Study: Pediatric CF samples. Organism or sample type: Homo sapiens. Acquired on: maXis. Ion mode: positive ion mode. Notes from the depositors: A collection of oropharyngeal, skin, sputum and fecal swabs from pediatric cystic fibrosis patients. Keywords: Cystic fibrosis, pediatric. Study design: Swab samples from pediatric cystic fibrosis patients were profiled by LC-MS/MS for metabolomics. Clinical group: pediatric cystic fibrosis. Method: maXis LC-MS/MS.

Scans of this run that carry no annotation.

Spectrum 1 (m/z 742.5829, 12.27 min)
tall (>20%): 742.582,739.612 | medium (5-20%): 740.586,337.104,403.241,676.568,740.531,583.402,389.250,409.276,306.242,442.324,397.366,162.993,309.272,459.377,255.147,115.079,496.816,139.157,282.281,739.541,380.247,190.096,283.266,671.511,283.246,672.553

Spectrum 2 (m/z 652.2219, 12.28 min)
tall (>20%): 337.103 | medium (5-20%): 338.107 | short (<5%): 339.110,255.227,256.238

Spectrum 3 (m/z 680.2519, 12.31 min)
tall (>20%): 365.133,337.102,366.137 | medium (5-20%): 338.108 | short (<5%): 367.139,365.188,149.133,677.472,397.276,243.165,561.368,233.171,243.094,117.092,338.259,366.100,161.131,213.016

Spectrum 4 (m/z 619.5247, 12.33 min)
tall (>20%): 619.523 | medium (5-20%): 333.202,309.275,311.292,310.274 | short (<5%): 617.482,312.294,337.107,180.980,262.246,162.974,334.203,121.099,93.073,210.119,209.119,254.281,304.180,191.186,198.999,190.921,252.098,478.377,124.086,549.385,152.995,190.010,580.037

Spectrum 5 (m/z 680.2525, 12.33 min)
tall (>20%): 365.134,337.102,366.137 | medium (5-20%): 338.109 | short (<5%): 367.141,621.420,115.074,243.100,284.265,445.274,176.790,467.317,177.129,283.259,337.042,345.242

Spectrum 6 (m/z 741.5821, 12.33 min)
tall (>20%): 741.585,739.606 | medium (5-20%): 283.261,455.310,256.236,255.232,467.310,331.191,215.151,738.589,226.955,738.528,177.145,351.306,327.198,360.025,315.283,209.079,216.016,337.105,450.315,629.081,183.208,404.303,612.417,457.310,163.147,399.204

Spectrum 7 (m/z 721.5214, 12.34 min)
tall (>20%): 721.523,609.400,337.096 | medium (5-20%): 610.393,369.250,718.561,439.309,281.246,147.116,195.140,235.168,148.937,211.136,133.088,230.983,267.160,135.002,602.491,108.090,361.231,247.233,283.258,314.263,668.113,309.277,243.164,163.072,255.227

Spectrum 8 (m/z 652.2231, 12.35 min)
tall (>20%): 337.104,338.107 | short (<5%): 255.231,369.236,117.088,371.254

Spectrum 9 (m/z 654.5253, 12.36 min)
tall (>20%): 337.103,338.107 | medium (5-20%): 654.528,339.105,343.223,369.241 | short (<5%): 651.503,651.545,652.553,371.251,344.191,117.092,370.234,367.230,311.199,115.111,315.154,186.126,447.294,155.179,283.265,587.433,309.279,505.331,150.134,365.149,87.046,338.293

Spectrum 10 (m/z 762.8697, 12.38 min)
tall (>20%): 175.131,233.174,117.090,505.332,157.122,447.287,737.515,496.829,99.080,525.844,389.246,438.285,395.371,679.452,680.455,760.569,496.329,738.495,563.371 | medium (5-20%): 621.422,525.346,437.281,302.205,215.148,349.256,445.285,448.290,619.396

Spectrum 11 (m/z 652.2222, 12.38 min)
tall (>20%): 337.104 | medium (5-20%): 338.106 | short (<5%): 369.238,339.112,255.230

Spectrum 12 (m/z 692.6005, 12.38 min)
tall (>20%): 255.231 | medium (5-20%): 256.231,668.121 | short (<5%): 667.788,239.152,133.090,563.373,690.529,667.491,284.255,277.291,505.327,309.277,255.170,689.614,217.151,226.953,337.106,211.138,153.080,279.195,283.225,283.263,125.067,299.255,453.866,165.091,352.897

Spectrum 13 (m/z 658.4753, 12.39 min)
tall (>20%): 309.280,175.132,655.534,233.174,311.296,656.523 | medium (5-20%): 389.250,310.285,487.323,409.252,312.295,117.091,343.218,115.073,525.348,367.259,621.405,279.191,284.263,539.451,177.106,654.529,283.268,329.222,258.205,622.418,97.062,543.376

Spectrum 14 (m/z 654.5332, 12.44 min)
tall (>20%): 337.102,338.106 | medium (5-20%): 654.535 | short (<5%): 651.556,339.099,149.096,652.532,651.450,283.256,171.103,652.567,367.223,211.134,135.114,339.148,204.987,262.179,309.283,365.123,338.295,343.219,133.085,372.256,311.216,501.982,310.175,169.081,285.153

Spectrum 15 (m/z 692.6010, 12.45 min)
tall (>20%): 255.230 | medium (5-20%): 283.264,256.234,692.594,667.778,297.276,267.156,183.206,178.118,309.267 | short (<5%): 690.544,337.102,284.267,690.592,311.196,226.951,312.252,89.054,196.119,115.074,149.123,265.138,95.087,113.058,555.413,133.083,323.312,159.123

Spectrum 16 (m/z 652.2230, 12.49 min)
tall (>20%): 337.103,338.107 | medium (5-20%): 255.230 | short (<5%): 256.233,339.106,259.174,315.154,369.239,283.265,337.022,343.216,284.276

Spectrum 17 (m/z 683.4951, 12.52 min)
tall (>20%): 366.136,365.136,337.099,621.415,505.337,664.451,115.075,117.090,681.538,663.453,175.132,338.105,389.250,447.293,367.140,563.381,467.309 | medium (5-20%): 680.536,291.215,438.282,679.457,607.378,608.391,233.175,157.125,409.257,251.182,186.121

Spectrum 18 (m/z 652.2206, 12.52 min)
tall (>20%): 337.102,338.107 | medium (5-20%): 255.231 | short (<5%): 339.109,256.231,367.224,649.554,369.244,337.048,183.098,283.265,284.278,337.192

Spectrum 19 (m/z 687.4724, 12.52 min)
tall (>20%): 685.429,505.332,389.246,687.469,157.123,438.287,175.131,679.456,233.173,197.111,563.372,390.265 | medium (5-20%): 117.090,496.330,273.177,622.412,621.419,525.844,685.560,297.278,427.303,283.262,496.834,186.121,331.722,337.101,447.288,449.300

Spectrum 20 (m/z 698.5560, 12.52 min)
tall (>20%): 698.555,695.566 | medium (5-20%): 696.580,193.160,389.224,696.536,338.104,632.484,226.954,207.144,121.103,282.280,137.134,233.019,255.225,97.103,252.266,293.007,205.203,284.268,300.283,151.114,210.218 | short (<5%): 337.105,383.228,475.367,682.650,117.109

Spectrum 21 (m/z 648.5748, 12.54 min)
tall (>20%): 337.102,255.232 | medium (5-20%): 338.108,256.235,283.262 | short (<5%): 297.278,133.086,305.158,159.120,123.077,207.147,520.572

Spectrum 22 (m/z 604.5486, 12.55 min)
tall (>20%): 255.232,365.136,283.259 | medium (5-20%): 256.230,216.919,309.277,119.085,121.050,218.920,601.452,487.060,223.097,257.230,274.125,262.157,325.198,285.219,263.156,305.260,245.033,361.208,554.373,227.952 | short (<5%): 262.082,133.087,602.909

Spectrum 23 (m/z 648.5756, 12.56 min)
tall (>20%): 337.103,255.230 | medium (5-20%): 338.107,256.234 | short (<5%): 283.258,252.128,309.279,284.259,239.155,163.006,365.123,303.952,249.072,135.122,645.503,320.192,331.940,612.400,163.107

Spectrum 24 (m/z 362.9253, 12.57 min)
tall (>20%): 163.074,105.034,243.101,164.079 | medium (5-20%): 90.976,226.957,332.162,158.969,249.150,155.140,106.031 | short (<5%): 77.067

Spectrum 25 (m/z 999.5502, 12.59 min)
tall (>20%): 337.103,338.107 | medium (5-20%): 685.438 | short (<5%): 686.439,339.109,117.091,337.202,687.440,175.132,99.079,233.170

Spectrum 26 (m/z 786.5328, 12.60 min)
tall (>20%): 124.086 | medium (5-20%): 445.236,125.093,783.600,307.263,784.589,428.296,184.072,764.512,126.087,124.131,351.228,126.145,589.437,782.567 | short (<5%): 494.285,245.992,472.317,534.448,551.332,230.153,570.703,157.101,158.104,485.405,573.508,586.538,766.670

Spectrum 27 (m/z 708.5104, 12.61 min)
tall (>20%): 365.136,607.387,551.325,663.449,366.137,608.394,495.267 | medium (5-20%): 664.456,552.327,496.271,553.327,706.589,687.123,609.397,705.567,665.458,439.206 | short (<5%): 226.956,679.463,706.539,439.148,159.117,361.242,279.164,262.253,255.223,686.796,440.199

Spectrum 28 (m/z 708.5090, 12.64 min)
tall (>20%): 365.135,551.326,607.386,663.455,366.138,495.265 | medium (5-20%): 664.455,552.326,608.387,705.575 | short (<5%): 427.285,496.262,665.455,687.459,314.267,309.292,686.793,687.799,706.569,312.294,367.146,269.242,158.965,683.149,337.094,501.385,226.952,479.341

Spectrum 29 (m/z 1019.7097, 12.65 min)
tall (>20%): 1016.735,1017.236,1019.717,1016.229,117.090,1017.721,233.173,447.299 | medium (5-20%): 302.206,663.455,355.281,737.500,679.466,360.247,264.177,115.075,175.133,360.747,350.260,621.423,101.095,563.402,796.553,99.078,664.452,251.186,234.172,1018.203

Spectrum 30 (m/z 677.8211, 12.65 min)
tall (>20%): 663.452,365.134,607.389,337.104,664.451,366.141 | medium (5-20%): 551.325,608.392,175.132,338.106 | short (<5%): 552.327,233.176,226.950,291.216,367.143,495.269,675.505,117.089,665.451,115.076,157.124,563.375,309.275,282.249,663.336,621.421,545.363,505.331

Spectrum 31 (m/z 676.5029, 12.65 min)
tall (>20%): 365.135,663.451,337.104,607.390 | medium (5-20%): 551.322,366.142,338.110,175.134 | short (<5%): 226.950,309.280,664.455,674.540,281.248,233.174,186.121,115.078,117.093,673.532,495.264,673.490,291.219,447.288,663.535,608.390,264.199,563.387,228.813,674.589

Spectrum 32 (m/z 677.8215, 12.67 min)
tall (>20%): 365.134,663.455,337.103,607.388 | medium (5-20%): 366.138,664.458,608.390,338.107,551.329,233.174,117.092 | short (<5%): 226.955,175.133,447.294,467.311,389.254,349.258,115.074,552.337,563.387,157.125,495.260,558.410,505.333,675.476,483.351,620.405,503.324

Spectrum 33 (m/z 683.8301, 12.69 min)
tall (>20%): 664.453,447.291,233.176,563.377,117.091,679.461,175.133,505.332,663.449,621.420,186.123,607.389,291.216,157.122,244.167,389.249,215.144,608.393,680.468,551.328,115.075,467.305,366.140,302.210,365.135,622.417,349.257,438.285

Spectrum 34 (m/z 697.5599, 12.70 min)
tall (>20%): 697.558,695.572 | medium (5-20%): 411.245,397.271,413.265,283.262,267.154,125.153,308.263,319.206,123.083,427.341,323.229,553.862,338.118,247.240,125.032,344.219,402.266,680.651,237.174,121.102,175.151,207.130,305.090,386.256,268.165,385.239

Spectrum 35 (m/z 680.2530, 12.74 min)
tall (>20%): 365.134,337.103,366.139 | medium (5-20%): 551.328,175.131,607.388,663.454,447.295,505.332,495.264,338.106,621.418,389.247,233.173,563.378,117.090 | short (<5%): 115.075,552.326,664.450,291.212,608.388,157.123,438.285,99.079,339.112,496.260,367.139,448.291

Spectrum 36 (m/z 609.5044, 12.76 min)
tall (>20%): 609.501 | medium (5-20%): 283.265,255.230,607.490,295.203 | short (<5%): 284.279,607.401,337.104,126.104,270.166,118.058,388.079,176.059,301.165,310.317,226.955,338.110,257.235,365.127,267.156,229.203,475.256,130.060,184.069,541.428,227.142,466.795,293.169

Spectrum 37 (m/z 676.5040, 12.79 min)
tall (>20%): 365.134,337.103 | medium (5-20%): 366.140,175.132,447.295,663.448 | short (<5%): 563.375,338.106,117.092,505.332,157.119,313.194,233.171,425.306,226.952,551.327,607.390,342.218,389.257,407.304,676.497,599.435,115.076,251.181,367.136,467.807,281.247,673.605

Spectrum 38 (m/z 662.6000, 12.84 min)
tall (>20%): 309.281,495.258,311.288,379.254 | medium (5-20%): 662.598,496.270,269.243,551.327,660.548,318.169,310.278,455.311,147.115,365.130,660.524,365.185,188.099,256.235,233.087,348.236,388.937,299.205,392.899,527.023,361.235,389.246,621.405,87.048

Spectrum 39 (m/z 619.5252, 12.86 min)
tall (>20%): 619.523,311.290 | medium (5-20%): 617.505,210.110,211.107,233.027,282.255,310.288,175.115,337.386,195.974,279.160,192.148,255.233,230.994,347.002,616.507 | short (<5%): 284.266,312.284,164.928,173.131,309.135,395.359,432.329,319.191,365.138,209.116,212.102

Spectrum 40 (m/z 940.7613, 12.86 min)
tall (>20%): 283.265,940.752,284.271 | medium (5-20%): 226.948,595.470,596.471,938.703,806.624,937.763,133.085,938.657,291.189,601.397,783.508,189.159,873.714,725.576,100.119,294.931,422.884,467.306,398.390,880.674,275.129,378.276,474.327,882.717,283.321

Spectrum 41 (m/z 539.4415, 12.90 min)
tall (>20%): 227.139,539.440 | medium (5-20%): 228.145,282.276,301.219,227.243,179.174,202.022,190.026,226.944 | short (<5%): 158.967,503.470,335.282

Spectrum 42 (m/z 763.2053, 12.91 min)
tall (>20%): 447.292,175.132,117.092,760.583,233.172,505.337,157.121,215.144,621.436,291.213,738.502,273.182,467.810,389.249,467.308,429.275,679.449,737.496,761.575,438.791,331.218,563.368,496.330,680.459,255.156,311.212,390.249,503.315

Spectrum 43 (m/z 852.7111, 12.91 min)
tall (>20%): 337.104,283.260,539.444,852.715 | medium (5-20%): 849.712,338.105,850.698,226.947,284.271,430.914,177.124,848.693,148.932,377.325,336.210,367.293,850.625,221.143,781.593,395.386,107.087,265.248,518.773,487.326,633.436,473.354,216.915,540.450

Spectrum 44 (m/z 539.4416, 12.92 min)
tall (>20%): 227.140,539.439 | medium (5-20%): 228.150,93.075,236.000,235.015,409.092,282.266,497.270,319.225 | short (<5%): 227.199,200.963,233.149,453.010,229.148,283.176

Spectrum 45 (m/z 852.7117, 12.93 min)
tall (>20%): 337.102,283.264,852.704,539.441,850.708,849.698,540.448,338.108 | medium (5-20%): 447.299,125.135,277.213,226.948,227.141,227.184,267.164,321.909,189.169,143.104,439.334,566.431,331.220,599.469,371.817,564.414,694.449,283.212,395.360,434.765

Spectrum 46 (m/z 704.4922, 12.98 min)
tall (>20%): 365.136 | medium (5-20%): 366.142,186.119,157.123,226.952,117.089,701.561,308.273,702.550,379.239,355.066,185.113 | short (<5%): 99.081,503.321,233.171,163.071,408.274,267.152,175.137,364.160,133.098,127.110,158.964,311.290,411.363,379.732,109.062,173.116

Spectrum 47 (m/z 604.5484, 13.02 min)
tall (>20%): 255.232,365.135,256.233 | medium (5-20%): 261.106,283.260,291.194,195.099,337.097,601.494,98.068,133.087,234.210,602.495,367.140,366.955 | short (<5%): 413.373,379.349,399.162,200.955,89.062,221.222,369.250,554.377,199.151,222.952,364.791,209.070,254.220

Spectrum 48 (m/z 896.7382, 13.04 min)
tall (>20%): 283.263,896.737 | medium (5-20%): 284.263,893.708,302.208,514.850,226.951,133.083,113.134,327.292,633.434,699.963,127.112,893.626,618.477,389.245 | short (<5%): 127.152,455.302,235.164,421.348,449.284,177.118,187.160,825.652,321.173,401.272,413.337,697.523

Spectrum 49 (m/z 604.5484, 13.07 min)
tall (>20%): 255.230,365.134,283.265,256.235 | medium (5-20%): 262.118,291.190,366.134,315.060,209.073,164.922,298.967 | short (<5%): 195.124,303.234,337.101,254.879,123.931,297.279,329.252,178.096,159.120,270.980,191.110,366.166,395.353,133.085,171.992,313.201,353.315

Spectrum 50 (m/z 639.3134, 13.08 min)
tall (>20%): 337.105,325.194,283.260,309.275,353.246,158.965 | medium (5-20%): 226.950,311.285,338.105,326.200,637.526,636.583,637.598,621.587,636.529,269.129,329.200,310.285,327.205,439.372,133.102,95.081,137.056,231.182,303.192,386.869,162.999,217.101

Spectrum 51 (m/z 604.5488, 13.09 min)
tall (>20%): 255.234,365.134 | medium (5-20%): 256.232,283.262,291.192,261.108,366.136,187.146,109.062,209.083,123.119 | short (<5%): 601.500,352.895,117.088,395.359,241.074,265.142,290.146,150.138,255.304,545.245,231.199,412.362,285.283,365.191,135.113,408.266,298.259
